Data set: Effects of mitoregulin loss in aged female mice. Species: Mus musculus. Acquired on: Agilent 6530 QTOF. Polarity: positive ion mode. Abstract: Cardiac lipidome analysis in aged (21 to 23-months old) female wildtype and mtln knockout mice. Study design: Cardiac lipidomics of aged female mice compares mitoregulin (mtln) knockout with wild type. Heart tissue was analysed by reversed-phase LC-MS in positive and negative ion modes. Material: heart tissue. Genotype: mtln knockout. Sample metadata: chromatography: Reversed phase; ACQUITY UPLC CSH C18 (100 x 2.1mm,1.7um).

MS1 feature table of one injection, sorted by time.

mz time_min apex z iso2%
294.129 0.95 3.7e3 - -
404.599 0.95 3.6e3 - -
393.246 0.95 3.6e3 - -
597.408 0.95 3.1e3 - -
605.893 0.97 1.6e4 - -
321.223 0.97 1.6e4 2 -
171.148 0.97 1.2e4 - -
585.835 0.97 6.5e3 - -
657.397 0.97 6.2e3 1 -
502.303 0.97 5.9e3 - -
539.386 0.97 4.6e3 2 -
214.180 0.97 4.5e3 - -
378.222 0.97 2.6e3 - -
236.164 0.97 2.5e3 - -
727.923 0.97 2.3e3 - -
685.459 0.97 2.0e3 - -
472.191 0.97 1.8e3 - -
520.818 0.98 1.7e4 2 -
517.355 0.98 6.1e3 2 -
374.223 0.98 4.3e3 - -
299.208 0.98 4.1e3 2 -
284.177 0.98 2.9e3 - -
236.096 0.98 2.6e3 - -
252.081 0.98 2.2e3 - -
429.237 0.99 1.7e4 2 -
1040.625 0.99 5.8e3 1 -
752.506 0.99 2.4e3 - -
857.464 1.00 2.2e4 1 14
751.378 1.00 1.2e4 1 16
235.089 1.00 9.3e3 - -
677.413 1.00 6.0e3 2 -
376.213 1.00 3.6e3 - -
451.945 1.00 3.1e3 - -
895.420 1.00 2.7e3 - -
592.839 1.00 2.6e3 2 -
189.051 1.00 2.3e3 - -
501.263 1.00 2.0e3 - -
251.102 1.00 2.0e3 - -
586.835 1.00 1.7e3 - -
1026.611 1.01 2.1e4 1 21
796.532 1.01 2.1e4 1 15
267.153 1.01 9.4e3 - -
735.404 1.01 6.8e3 1 -
268.153 1.01 4.0e3 - -
329.206 1.01 3.8e3 - -
422.594 1.01 3.4e3 3 -
1310.792 1.01 3.0e3 - -
634.391 1.01 2.5e3 - -
492.801 1.01 2.4e3 - -
375.584 1.01 2.2e3 - -
449.296 1.01 2.0e3 - -
547.884 1.01 1.9e3 - -
605.391 1.03 2.4e4 1 -
164.039 1.03 2.1e4 - -
437.269 1.03 1.9e4 3 -
814.544 1.03 2.8e3 - -
800.522 1.03 2.2e3 - -
266.158 1.04 2.6e4 - -
467.348 1.04 2.3e4 1 -
229.194 1.04 1.2e4 - -
375.231 1.04 9.3e3 - -
384.276 1.04 7.0e3 - -
193.150 1.04 3.8e3 - -
268.104 1.04 3.7e3 - -
211.169 1.04 3.7e3 - -
345.221 1.04 3.6e3 - -
292.444 1.04 3.5e3 - -
471.296 1.04 3.1e3 - -
391.231 1.04 3.0e3 - -
377.254 1.04 2.8e3 - -
358.720 1.04 2.5e3 - -
390.592 1.04 2.2e3 - -
340.247 1.04 2.0e3 - -
261.119 1.04 1.8e3 - -
374.579 1.05 2.0e4 3 -
430.962 1.05 2.0e4 - -
390.247 1.05 1.6e4 - -
646.440 1.05 1.1e4 - -
1121.721 1.05 5.9e3 1 32
415.769 1.05 4.4e3 - -
473.071 1.05 3.2e3 - -
606.896 1.05 2.8e3 - -
1209.771 1.05 2.8e3 1 -
237.098 1.05 2.7e3 - -
242.184 1.05 2.3e3 - -
416.769 1.05 2.3e3 - -
254.094 1.06 6.6e3 - -
399.773 1.06 5.7e3 - -
212.164 1.06 5.2e3 - -
471.073 1.06 4.8e3 - -
613.395 1.06 4.0e3 - -
323.474 1.06 3.3e3 - -
315.297 1.06 2.6e3 - -
274.188 1.06 2.5e3 - -
541.665 1.06 2.5e3 3 -
460.647 1.07 7.8e3 - -
582.871 1.07 4.4e3 - -
508.326 1.07 3.5e3 3 -
323.724 1.07 3.3e3 - -
626.425 1.07 2.4e3 - -
175.147 1.07 2.2e3 - -
423.316 1.07 2.0e3 - -
479.643 1.07 1.9e3 - -
253.165 1.09 1.5e4 2 -
645.939 1.09 1.4e4 1 -
230.156 1.09 8.6e3 - -
431.630 1.09 7.2e3 - -
549.362 1.09 4.8e3 - -
742.421 1.09 3.0e3 - -
231.153 1.09 2.7e3 - -
254.209 1.09 2.3e3 - -
669.957 1.09 2.1e3 - -
761.986 1.09 2.1e3 - -
230.654 1.09 1.8e3 - -
459.297 1.10 1.2e4 - -
334.480 1.10 1.1e4 - -
236.084 1.10 1.1e4 - -
446.640 1.10 8.7e3 - -
328.211 1.10 6.6e3 - -
647.368 1.10 5.0e3 1 43
470.793 1.10 4.9e3 - -
432.783 1.10 3.5e3 - -
324.192 1.10 3.1e3 - -
370.743 1.10 2.9e3 - -
477.806 1.10 1.8e3 - -
219.094 1.11 1.3e4 1 -
342.264 1.11 1.1e4 - -
498.324 1.11 8.8e3 3 -
186.057 1.11 6.9e3 - -
690.466 1.11 5.4e3 2 -
297.106 1.11 4.2e3 - -
283.173 1.11 3.4e3 - -
448.792 1.11 3.0e3 - -
908.619 1.11 3.0e3 - -
446.975 1.11 2.3e3 - -
940.575 1.11 2.0e3 - -
378.214 1.11 1.9e3 - -
483.647 1.11 1.8e3 - -
711.406 1.12 2.4e4 1 -
493.652 1.12 1.8e4 3 -
344.210 1.12 1.7e4 - -
341.088 1.12 1.0e4 1 -
461.283 1.12 8.2e3 - -
376.763 1.12 5.8e3 - -
360.577 1.12 5.3e3 3 -
534.834 1.12 4.1e3 2 -
717.960 1.12 4.0e3 2 -
225.128 1.12 3.2e3 - -
240.192 1.12 3.1e3 - -
308.876 1.12 2.7e3 - -
456.175 1.12 2.5e3 - -
431.967 1.12 2.3e3 - -
455.808 1.12 1.9e3 - -
739.973 1.13 1.5e4 2 -
540.862 1.13 1.2e4 1 -
386.286 1.13 9.1e3 - -
334.731 1.13 8.5e3 - -
746.981 1.13 7.1e3 2 -
478.976 1.13 4.9e3 - -
460.982 1.13 4.4e3 - -
785.479 1.13 3.7e3 1 -
353.088 1.13 2.5e3 - -
647.439 1.13 2.4e3 - -
762.486 1.13 2.0e3 - -
491.289 1.14 1.9e4 2 -
627.387 1.14 1.6e4 1 -
364.189 1.14 1.4e4 1 37
924.614 1.14 1.0e4 1 -
689.965 1.14 6.4e3 1 -
440.799 1.14 5.1e3 - -
454.814 1.14 5.0e3 2 -
448.285 1.14 4.4e3 - -
727.423 1.14 3.5e3 2 -
370.491 1.14 2.8e3 - -
401.199 1.14 2.4e3 - -
345.487 1.14 2.1e3 - -
314.700 1.14 1.7e3 - -
570.826 1.16 2.1e4 2 -
981.567 1.16 4.1e3 1 -
616.335 1.16 3.0e3 - -
664.384 1.16 2.7e3 - -
380.887 1.16 2.6e3 - -
546.673 1.16 2.0e3 - -
546.283 1.17 2.6e4 - -
473.287 1.17 1.3e4 - -
263.123 1.17 7.2e3 - -
334.982 1.17 4.4e3 - -
362.227 1.17 3.8e3 - -
537.260 1.18 1.8e4 1 8
650.289 1.18 1.6e4 1 -
528.291 1.18 3.0e3 - -
668.298 1.18 1.9e3 - -
649.297 1.18 1.7e3 - -
662.406 1.19 9.0e3 2 -
549.319 1.19 3.3e3 - -
677.328 1.19 3.0e3 - -
529.382 1.19 1.7e3 - -
412.307 1.19 1.7e3 - -
368.280 1.20 1.6e4 1 -
474.283 1.20 1.4e4 - -
277.102 1.20 7.3e3 - -
127.039 1.20 4.3e3 - -
1079.710 1.20 4.3e3 1 -
656.296 1.20 3.2e3 - -
709.308 1.20 2.2e3 - -
1323.803 1.20 2.2e3 1 -
633.299 1.20 2.0e3 - -
691.290 1.20 1.9e3 - -
1140.640 1.22 7.6e3 1 28
519.341 1.22 3.5e3 - -
576.290 1.22 2.6e3 - -
212.154 1.22 2.5e3 - -
145.049 1.22 1.8e3 - -
135.080 1.23 2.0e4 1 -
483.251 1.23 6.0e3 1 -
279.123 1.23 5.3e3 - -
486.289 1.23 2.8e3 - -
147.066 1.23 2.1e3 - -
1334.892 1.24 3.6e3 1 -
758.479 1.24 2.0e3 - -
664.327 1.25 5.6e3 1 -
367.104 1.25 4.8e3 1 -
530.345 1.25 4.0e3 - -
533.318 1.25 2.8e3 - -
580.359 1.25 2.7e3 - -
269.111 1.25 2.3e3 - -
170.056 1.25 1.9e3 - -
250.119 1.26 2.3e4 1 -
344.279 1.26 1.9e4 - -
835.425 1.26 4.3e3 1 -
819.502 1.26 1.9e3 - -
532.322 1.27 1.2e4 - -
332.873 1.27 7.1e3 3 -
374.262 1.27 6.1e3 - -
894.569 1.27 6.0e3 1 31
476.270 1.27 5.8e3 1 -
1309.788 1.27 5.0e3 1 30
528.301 1.27 2.6e3 - -
212.152 1.27 2.5e3 - -
477.272 1.27 1.8e3 - -
681.356 1.29 3.9e3 - -
448.280 1.29 3.6e3 - -
798.511 1.29 2.7e3 - -
448.793 1.29 2.6e3 - -
462.273 1.30 7.1e3 - -
256.224 1.30 3.1e3 - -
500.810 1.30 1.7e3 - -
409.342 1.31 5.6e3 1 -
515.320 1.32 1.7e4 - -
797.503 1.32 1.3e4 - -
288.290 1.32 8.3e3 - -
447.789 1.32 6.3e3 - -
727.434 1.32 2.6e3 - -
774.978 1.32 1.8e3 2 -
531.663 1.33 1.3e4 3 -
796.989 1.33 1.1e4 1 -
661.386 1.33 2.5e3 - -
458.256 1.33 2.0e3 - -
386.277 1.35 1.8e3 - -
459.251 1.36 1.3e4 - -
530.335 1.36 2.7e3 - -
532.667 1.36 2.5e3 - -
385.202 1.36 2.1e3 - -
250.848 1.36 2.0e3 - -
251.182 1.36 1.7e3 - -
336.902 1.36 1.6e3 - -
375.768 1.37 2.2e4 2 -
1448.924 1.37 8.0e3 1 43
465.778 1.37 4.5e3 2 -
750.526 1.37 3.2e3 1 -
930.545 1.37 2.3e3 - -
402.229 1.37 2.0e3 - -
860.461 1.37 1.9e3 - -
354.257 1.37 1.8e3 - -
517.658 1.37 1.8e3 - -
301.204 1.37 1.7e3 - -
702.956 1.38 1.5e4 2 -
262.840 1.38 4.7e3 3 -
398.999 1.38 2.5e3 - -
676.424 1.38 1.9e3 - -
446.274 1.39 2.2e4 - -
429.228 1.39 1.1e4 - -
363.243 1.39 1.1e4 - -
744.466 1.39 2.3e3 - -
263.506 1.39 2.3e3 - -
557.859 1.39 1.9e3 - -
443.211 1.39 1.8e3 - -
468.973 1.40 1.5e4 3 -
647.369 1.40 1.2e4 1 40
742.476 1.40 5.1e3 - -
372.741 1.40 4.3e3 2 -
353.755 1.40 3.3e3 - -
743.455 1.40 2.9e3 - -
784.488 1.40 2.8e3 1 -
421.223 1.40 2.3e3 - -
335.133 1.40 2.2e3 - -
289.292 1.40 1.7e3 - -
362.988 1.42 1.1e4 2 -
371.743 1.42 1.0e4 - -
447.259 1.42 6.5e3 - -
633.883 1.42 5.0e3 - -
331.216 1.42 4.6e3 1 -
283.157 1.42 3.0e3 - -
830.528 1.42 2.8e3 1 50
324.190 1.42 2.7e3 - -
351.980 1.42 2.5e3 - -
541.856 1.42 2.1e3 - -
703.959 1.43 6.5e3 2 -
458.240 1.43 2.7e3 - -
336.905 1.43 1.8e3 - -
245.111 1.44 1.4e4 - -
414.321 1.44 7.3e3 - -
352.237 1.44 2.5e3 - -
381.222 1.44 2.0e3 - -
422.253 1.44 1.7e3 3 -
632.879 1.45 1.2e4 2 -
457.223 1.45 5.3e3 - -
544.328 1.45 4.6e3 1 -
596.404 1.45 3.9e3 1 -
600.263 1.45 3.1e3 - -
469.978 1.45 3.1e3 3 -
527.843 1.45 2.0e3 - -
634.383 1.45 1.9e3 - -
518.851 1.45 1.7e3 - -
378.239 1.46 9.3e3 2 -
478.222 1.46 3.8e3 - -
574.366 1.46 3.1e3 - -
574.875 1.46 2.0e3 - -
676.925 1.46 1.6e3 - -
444.256 1.48 2.7e3 - -
534.833 1.48 2.7e3 2 -
363.745 1.48 2.5e3 - -
529.251 1.48 2.1e3 - -
423.358 1.49 1.3e4 1 -
298.201 1.49 1.2e4 1 -
352.318 1.49 2.5e3 - -
596.906 1.49 2.4e3 2 -
463.305 1.49 2.1e3 - -
498.311 1.50 1.0e4 - -
475.278 1.50 1.0e4 3 -
403.270 1.50 7.2e3 3 -
541.360 1.50 6.3e3 - -
445.336 1.50 3.8e3 - -
616.348 1.50 2.7e3 1 -
420.296 1.50 1.7e3 - -
604.402 1.51 2.2e4 2 -
994.585 1.51 9.8e3 1 -
119.125 1.51 6.6e3 - -
582.385 1.51 3.8e3 2 -
1207.791 1.51 2.2e3 1 -
497.797 1.52 1.2e4 - -
812.423 1.52 8.6e3 1 17
265.080 1.52 3.0e3 - -
291.158 1.52 2.5e3 - -
354.281 1.52 2.2e3 - -
458.228 1.54 3.9e3 - -
910.564 1.55 5.8e3 1 -
257.182 1.55 2.4e3 - -
455.787 1.56 9.0e3 2 -
542.335 1.56 2.9e3 - -
440.337 1.58 1.3e4 - -
441.321 1.58 4.5e3 - -
579.677 1.58 1.8e3 3 -
210.087 1.58 1.8e3 - -
313.083 1.59 3.2e3 - -
590.380 1.59 3.1e3 2 -
266.150 1.61 1.0e4 1 -
588.380 1.61 5.9e3 - -
612.884 1.61 2.1e3 - -
339.154 1.62 2.2e3 - -
344.223 1.63 3.6e3 - -
713.920 1.63 2.7e3 - -
441.537 1.63 2.5e3 - -
573.703 1.63 1.9e3 - -
712.416 1.64 1.8e4 2 -
727.435 1.64 2.1e3 - -
588.045 1.65 6.1e3 1 -
803.997 1.65 4.1e3 2 -
384.311 1.65 2.3e3 - -
607.368 1.67 4.8e3 2 -
593.051 1.67 3.0e3 - -
385.203 1.67 2.2e3 - -
368.310 1.67 2.1e3 - -
470.305 1.67 2.1e3 - -
284.182 1.67 1.8e3 - -
267.162 1.67 1.7e3 - -
455.302 1.68 5.3e3 - -
589.376 1.68 4.6e3 2 -
882.064 1.68 2.5e3 - -
350.301 1.68 1.9e3 - -
381.208 1.68 1.7e3 - -
388.261 1.68 1.7e3 - -
524.479 1.69 7.4e3 - -
457.273 1.69 4.0e3 - -
364.284 1.69 3.4e3 1 -
588.713 1.69 3.4e3 3 -
251.127 1.69 3.2e3 - -
470.301 1.69 2.5e3 - -
378.297 1.69 2.5e3 - -
805.000 1.69 2.2e3 - -
